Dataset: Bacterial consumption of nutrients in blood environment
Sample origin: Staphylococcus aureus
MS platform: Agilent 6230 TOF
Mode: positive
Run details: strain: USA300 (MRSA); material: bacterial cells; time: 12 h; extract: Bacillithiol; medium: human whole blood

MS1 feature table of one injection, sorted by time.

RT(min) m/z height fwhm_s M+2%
0.15 539.366 1.3e4 37 -
0.26 452.389 8.9e3 4 -
0.31 339.209 9.8e3 16 -
0.35 397.233 9.6e3 7 -
0.35 369.277 9.1e3 7 -
0.36 174.137 9.8e3 10 -
0.41 90.087 1.2e4 24 -
0.41 144.119 1.1e4 27 -
0.43 483.290 7.7e3 10 -
0.48 403.225 8.7e3 23 -
0.48 519.351 8.6e3 12 -
0.50 369.273 9.4e3 10 -
0.50 371.267 9.3e3 22 -
0.51 149.116 1.2e4 8 -
0.55 174.137 9.2e3 8 -
0.58 140.075 1.1e4 38 -
0.58 397.228 1.0e4 34 -
0.60 339.204 8.7e3 13 -
0.60 447.155 8.4e3 10 -
0.66 408.351 1.3e4 12 -
0.66 369.268 1.0e4 16 -
0.66 339.210 9.7e3 11 -
0.68 90.086 9.8e3 12 -
0.70 501.372 8.9e3 9 -
0.71 701.376 1.0e4 7 -
0.71 369.275 9.3e3 12 -
0.71 403.231 8.1e3 32 -
0.75 413.306 1.2e4 12 -
0.75 227.184 9.6e3 15 -
0.76 248.963 1.4e4 10 -
0.76 556.441 8.0e3 15 -
0.79 264.938 9.6e3 9 -
0.81 447.340 2.3e4 8 -
0.81 289.992 9.5e3 10 -
0.83 787.665 8.0e3 7 -
0.84 232.032 8.8e3 11 -
0.84 260.174 7.8e3 26 -
0.86 483.289 1.1e4 26 -
0.86 607.350 1.0e4 10 -
0.89 291.973 1.0e4 12 -
